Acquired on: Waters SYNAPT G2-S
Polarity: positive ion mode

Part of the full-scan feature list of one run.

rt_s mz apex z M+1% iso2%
12 214.914 5.1e2 - - -
29 137.986 4.8e2 - - -
44 141.958 9.2e2 - - -
49 131.929 7.9e2 - - -
59 96.960 8.0e2 - - -
70 184.131 5.0e2 - - -
70 121.042 1.0e3 - - -
71 136.061 1.0e3 - - -
71 149.073 1.5e3 - - -
77 151.957 4.8e2 - - -
79 125.986 4.8e2 - - -
79 98.975 9.2e2 - - -
79 173.959 8.2e2 - - -
79 166.968 6.1e2 - - -
79 238.120 5.7e2 - - -
81 271.007 3.4e3 1 11 47
81 155.973 1.2e3 - - -
81 225.107 8.4e2 - - -
81 114.947 4.9e2 - - -
82 131.929 6.1e2 - - -
94 151.031 6.1e3 1 8 4
95 96.960 9.4e2 - - -
98 97.968 7.8e2 - - -
99 96.960 9.1e2 - - -
101 137.986 4.7e2 - - -
104 230.887 4.9e2 - - -
105 141.957 7.8e2 - - -
105 238.121 5.0e2 - - -
112 214.913 4.8e2 - - -
119 215.976 7.6e2 - - -
125 141.957 7.4e2 - - -
126 97.968 6.7e2 - - -
128 279.090 4.7e2 - - -
134 97.969 6.6e2 - - -
142 97.968 9.1e2 - - -
145 141.957 7.3e2 - - -
148 327.069 1.2e3 - - -
150 125.985 4.9e2 - - -
151 329.067 6.9e2 - - -
156 213.997 1.0e3 1 7 -
157 181.971 7.2e3 - - -
157 183.967 7.4e2 - - -
160 182.973 6.7e2 - - -
160 153.976 9.3e2 - - -
173 96.960 9.6e2 - - -
173 217.104 5.9e2 - - -
178 180.067 8.5e2 1 10 -
179 113.963 1.1e3 - - -
179 136.020 5.9e2 - - -
180 180.065 1.6e3 - - -
180 181.058 7.5e2 - - -
180 179.062 1.7e4 - - -
192 131.929 7.5e2 - - -
203 137.986 4.8e2 - - -
204 84.959 1.0e3 - - -
208 141.957 6.1e2 1 19 -
212 96.960 8.8e2 - - -
212 181.972 6.0e2 - - -
212 181.971 7.9e2 - - -
222 141.957 6.8e2 - - -
232 131.928 7.5e2 - - -
246 96.960 7.9e2 - - -
249 279.091 6.5e2 - - -
254 227.008 9.0e2 - - -
254 207.002 4.9e3 - - -
255 183.002 1.1e4 1 11 8
255 225.012 8.6e3 1 12 -
255 165.976 5.3e3 1 10 -
255 246.994 1.5e3 - - -
255 208.005 7.8e2 - - -
258 125.985 5.5e2 - - -
268 97.968 7.5e2 - - -
269 279.090 5.3e2 - - -
283 131.929 7.5e2 - - -
286 141.957 6.3e2 - - -
288 279.090 5.1e2 - - -
292 137.986 5.1e2 - - -
293 125.986 5.5e2 - - -
296 137.986 4.8e2 - - -
304 96.960 1.0e3 - - -
320 131.928 7.3e2 - - -
321 133.100 4.8e2 - - -
322 272.940 1.3e3 1 10 -
324 270.942 2.4e3 - - -
324 279.091 4.9e2 - - -
326 141.957 5.6e2 - - -
326 133.100 5.3e2 - - -
327 97.968 8.8e2 - - -
331 97.968 4.7e2 - - -
333 97.967 5.7e2 - - -
335 97.968 7.4e2 - - -
338 396.896 1.5e3 - - -
338 398.894 9.9e2 - - -
338 334.955 8.4e2 - - -
338 270.938 6.0e2 - - -
338 167.992 1.6e3 1 16 -
338 211.033 1.1e3 - - -
338 184.989 5.1e2 - - -
339 332.960 4.3e3 1 14 -
339 137.986 5.8e2 - - -
340 183.987 4.1e3 - - -
340 165.976 1.9e3 - - -
340 207.002 1.1e3 - - -
341 131.929 6.3e2 - - -
351 96.960 9.2e2 - - -
351 97.968 7.1e2 - - -
351 141.957 5.5e2 - - -
353 141.957 5.7e2 - - -
355 131.929 6.9e2 - - -
364 198.002 6.4e2 - - -
364 183.003 2.8e4 1 8 8
364 165.976 1.6e4 1 9 8
364 207.002 1.4e4 1 10 -
364 131.929 7.5e2 - - -
364 122.005 6.3e2 - - -
365 208.998 1.2e3 - - -
365 208.006 1.3e3 - - -
371 96.960 9.8e2 - - -
371 97.968 6.6e2 - - -
374 137.987 4.8e2 - - -
377 137.986 4.8e2 - - -
381 131.929 6.5e2 - - -
392 137.986 5.0e2 - - -
393 345.083 1.5e3 - - -
396 97.968 8.0e2 - - -
402 141.957 6.3e2 - - -
410 113.963 8.9e2 - - -
410 125.985 4.7e2 - - -
410 97.968 7.4e2 - - -
415 279.059 5.8e2 - - -
415 237.049 5.4e2 1 21 -
415 234.001 1.1e3 1 17 -
416 141.958 6.4e2 - - -
416 137.986 5.3e2 - - -
423 137.987 5.8e2 - - -
433 137.986 5.5e2 - - -
437 279.089 5.3e2 - - -
439 131.928 8.0e2 - - -
441 125.985 4.7e2 - - -
442 228.049 1.1e3 1 14 -
446 131.929 6.2e2 - - -
451 137.986 5.9e2 - - -
457 279.091 5.0e2 - - -
458 141.957 5.0e2 - - -
463 224.017 1.0e3 - - -
463 167.994 5.9e2 - - -
464 313.064 1.1e3 - - -
464 146.080 8.1e2 - - -
464 279.089 4.8e2 - - -
465 167.992 5.9e2 - - -
466 313.066 5.2e2 - - -
467 131.929 5.0e2 - - -
467 411.014 4.9e2 - - -
470 115.957 4.9e2 - - -
471 98.961 5.5e2 - - -
473 137.986 4.7e2 - - -
477 137.987 5.3e2 - - -
483 137.987 4.7e2 - - -
486 113.963 7.8e2 - - -
487 279.090 5.5e2 - - -
493 98.961 5.3e2 - - -
497 125.985 4.8e2 - - -
498 131.928 5.8e2 - - -
498 98.961 4.7e2 - - -
503 284.027 4.7e2 - - -
504 97.968 5.3e2 - - -
506 141.957 5.0e2 - - -
507 137.986 6.4e2 - - -
513 96.960 9.7e2 - - -
514 139.987 4.9e2 - - -
518 279.090 5.5e2 1 21 -
527 131.928 5.2e2 - - -
527 98.961 5.3e2 - - -
527 279.090 4.8e2 - - -
527 97.968 4.7e2 - - -
529 113.963 7.3e2 - - -
533 137.986 6.0e2 1 10 -
536 72.044 9.4e2 - - -
536 239.028 1.6e3 - - -
536 96.960 1.0e3 - - -
542 113.963 6.6e2 - - -
543 224.017 9.2e2 - - -
543 97.968 5.8e2 - - -
550 279.091 6.3e2 - - -
552 238.033 6.9e2 - - -
552 137.986 6.1e2 - - -
552 167.992 2.2e3 - - -
558 279.089 6.2e2 - - -
562 279.089 6.3e2 - - -
562 131.929 5.2e2 - - -
563 137.986 5.0e2 - - -
569 97.968 5.4e2 - - -
573 279.090 6.2e2 - - -
576 137.986 4.7e2 - - -
577 411.016 4.8e2 - - -
579 97.968 4.8e2 - - -
582 301.281 5.5e2 - - -
584 97.968 5.8e2 - - -
584 196.077 4.8e2 - - -
584 400.229 1.0e3 1 39 -
